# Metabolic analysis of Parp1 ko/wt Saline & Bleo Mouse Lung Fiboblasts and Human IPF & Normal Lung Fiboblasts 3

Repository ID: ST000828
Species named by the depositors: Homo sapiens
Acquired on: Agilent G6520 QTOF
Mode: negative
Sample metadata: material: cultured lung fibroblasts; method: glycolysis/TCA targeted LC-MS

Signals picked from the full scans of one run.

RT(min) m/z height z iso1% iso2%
27.69 470.251 7.7e2 - - -
27.71 192.957 8.2e2 - - -
27.74 984.002 1.5e3 - - -
27.74 755.987 1.2e3 - - -
27.74 339.030 1.1e3 - - -
27.74 271.157 8.0e2 - - -
27.76 210.930 2.5e3 - - -
27.76 724.502 1.2e3 - - -
27.76 253.016 8.1e2 - - -
27.77 265.147 1.8e3 - - -
27.77 795.546 1.1e3 - - -
27.79 764.531 9.4e2 - - -
27.81 766.526 2.0e3 1 49 -
27.81 235.181 1.9e3 - - -
27.81 769.529 1.1e3 - - -
27.81 299.003 8.7e2 - - -
27.81 209.932 7.6e2 - - -
27.82 749.521 7.6e2 - - -
27.84 227.199 1.9e3 - - -
27.86 790.553 1.5e3 1 52 -
27.87 792.561 2.2e3 1 56 -
27.87 176.046 1.9e3 - - -
27.87 171.102 1.6e3 - - -
27.87 176.895 1.2e3 - - -
27.87 795.555 1.2e3 - - -
27.87 818.573 1.2e3 - - -
27.87 281.249 1.1e3 - - -
27.87 132.935 1.0e3 - - -
27.87 820.571 9.0e2 - - -
27.87 250.979 8.8e2 - - -
27.89 116.969 1.4e3 - - -
27.89 728.992 7.6e2 - - -
27.91 701.508 9.8e2 1 59 -
27.91 816.558 8.0e2 1 58 -
27.94 768.529 2.5e3 - - -
27.94 794.551 2.2e3 - - -
27.94 725.504 1.1e3 - - -
27.94 423.089 8.3e2 - - -
27.96 286.908 1.7e3 - - -
27.96 750.535 1.0e3 - - -
27.96 196.904 8.7e2 - - -
27.97 297.151 1.4e3 - - -
27.97 770.527 1.2e3 1 45 -
27.97 309.168 8.6e2 - - -
27.97 749.511 8.2e2 - - -
27.99 115.075 1.3e3 - - -
27.99 288.909 8.6e2 - - -
27.99 257.816 8.4e2 - - -
28.00 227.202 1.6e3 - - -
28.00 177.039 1.0e3 - - -
28.00 312.170 8.3e2 - - -
28.02 171.101 1.5e3 - - -
28.02 726.516 7.6e2 - - -
28.04 116.968 1.1e3 - - -
28.04 156.943 8.5e2 - - -
28.07 115.075 1.2e3 - - -
28.07 725.504 1.1e3 - - -
28.09 293.177 1.9e3 - - -
28.09 196.902 8.5e2 - - -
28.09 121.034 7.9e2 - - -
28.09 748.514 7.7e2 - - -
28.10 769.536 9.1e2 - - -
28.12 171.103 1.2e3 - - -
28.12 281.247 1.1e3 - - -
28.14 279.163 9.2e2 - - -
28.17 174.988 9.4e2 - - -
28.19 793.572 8.0e2 - - -
28.20 726.511 9.7e2 - - -
28.22 248.042 1.5e3 - - -
28.22 271.084 8.0e2 - - -
28.22 271.156 7.7e2 - - -
28.24 345.087 1.0e3 - - -
28.24 572.478 8.1e2 - - -
28.27 728.997 1.1e3 - - -
28.27 121.034 8.5e2 - - -
28.27 192.956 7.6e2 - - -
28.29 272.882 8.1e2 - - -
28.29 423.093 8.0e2 - - -
28.29 196.905 7.8e2 - - -
28.37 199.169 8.9e2 - - -
28.39 176.985 8.1e2 - - -
28.40 116.969 1.3e3 - - -
28.40 177.041 1.1e3 - - -
28.42 269.241 8.3e2 - - -
28.44 208.071 1.8e3 - - -
28.44 174.989 8.4e2 - - -
28.45 248.046 1.2e3 - - -
28.47 210.928 2.2e3 - - -
28.52 174.955 1.2e3 - - -
28.52 711.971 8.1e2 - - -
28.54 325.017 1.1e3 - - -
28.55 263.050 1.5e3 - - -
28.55 250.979 7.8e2 - - -
28.55 255.820 7.7e2 - - -
28.57 235.180 1.8e3 - - -
28.58 112.985 1.0e3 - - -
28.58 345.087 9.2e2 - - -
28.58 269.245 8.4e2 - - -
28.60 121.032 1.2e3 - - -
28.62 173.958 1.4e3 - - -
28.65 157.088 9.7e2 - - -
28.67 128.033 1.4e3 - - -
28.68 253.217 1.7e3 - - -
28.68 325.020 1.0e3 - - -
28.70 673.479 1.2e3 - - -
28.72 723.484 1.3e3 - - -
28.73 710.968 7.9e2 - - -
28.75 711.479 7.8e2 - - -
28.77 305.020 7.8e2 - - -
28.78 269.246 9.5e2 - - -
28.78 417.072 7.7e2 - - -
28.80 174.987 1.1e3 - - -
28.80 345.093 8.2e2 - - -
28.82 192.907 8.6e2 - - -
28.87 984.000 1.6e3 - - -
28.87 176.987 8.5e2 - - -
28.90 173.955 1.1e3 - - -
28.92 253.215 1.2e3 - - -
28.93 235.178 1.6e3 - - -
28.93 196.903 8.7e2 - - -
28.95 136.931 1.8e3 - - -
28.95 299.003 9.5e2 - - -
28.97 725.502 1.5e3 - - -
28.98 116.970 1.4e3 - - -
28.98 288.906 8.7e2 - - -
29.02 173.959 1.1e3 - - -
29.02 269.239 8.2e2 - - -
29.03 284.265 1.1e3 - - -
29.05 151.051 7.6e2 - - -
29.07 284.267 1.8e3 - - -
29.07 271.085 8.3e2 - - -
29.07 710.472 7.9e2 2 104 -
29.08 248.044 1.4e3 - - -
29.08 250.979 8.8e2 - - -
29.10 171.102 1.7e3 - - -
29.10 298.999 8.6e2 - - -
29.12 177.040 9.8e2 - - -
29.12 223.021 9.8e2 - - -
29.13 263.052 1.3e3 - - -
29.13 305.019 8.2e2 - - -
29.13 174.990 8.1e2 - - -
29.16 725.496 1.5e3 1 50 -
29.20 736.484 8.3e2 - - -
29.21 983.996 1.8e3 1 20 -
29.21 195.905 1.5e3 - - -
29.21 1008.002 1.1e3 - - -
29.23 725.504 1.4e3 - - -
29.23 297.151 1.3e3 - - -
29.23 711.970 8.2e2 - - -
29.28 196.902 8.2e2 - - -
29.31 711.476 1.4e3 - - -
29.33 1046.005 8.4e2 - - -
29.35 682.589 1.3e3 - - -
29.38 192.955 9.6e2 - - -
29.38 345.089 8.8e2 - - -
29.40 112.985 8.4e2 - - -
29.41 176.989 8.8e2 - - -
29.41 423.088 8.0e2 - - -
29.46 299.000 9.2e2 - - -
29.46 325.182 7.8e2 - - -
29.48 325.018 9.7e2 - - -
29.48 174.954 8.8e2 - - -
29.50 193.055 1.6e3 - - -
29.50 684.595 1.3e3 - - -
29.50 737.490 8.3e2 - - -
29.51 261.056 3.2e3 1 22 -
29.51 195.033 8.1e2 - - -
29.53 151.053 8.7e2 - - -
29.55 196.904 1.0e3 - - -
29.56 269.243 8.9e2 - - -
29.58 272.882 7.9e2 - - -
29.58 305.019 7.8e2 - - -
29.60 325.014 1.2e3 - - -
29.60 710.466 8.1e2 - - -
29.60 316.064 7.9e2 - - -
29.60 417.076 7.6e2 - - -
29.61 129.091 1.2e3 - - -
29.63 248.045 1.2e3 - - -
29.63 711.978 9.5e2 - - -
29.65 121.031 1.4e3 - - -
29.66 253.216 1.4e3 1 29 -
29.66 176.988 8.5e2 - - -
29.68 935.969 9.2e2 - - -
29.70 345.086 1.0e3 - - -
29.70 176.898 9.6e2 - - -
29.70 726.509 9.4e2 - - -
29.70 199.169 9.0e2 - - -
29.78 274.051 1.4e3 - - -
29.78 736.486 9.9e2 - - -
29.83 250.980 9.1e2 - - -
29.83 177.042 8.7e2 - - -
29.84 796.025 8.5e2 - - -
29.86 311.168 3.0e3 1 30 -
29.88 174.988 1.0e3 - - -
29.88 209.069 9.7e2 - - -
29.89 724.986 1.3e3 - - -
29.91 274.050 1.0e3 - - -
29.93 339.031 1.2e3 - - -
29.94 299.008 9.2e2 - - -
29.96 174.992 7.7e2 - - -
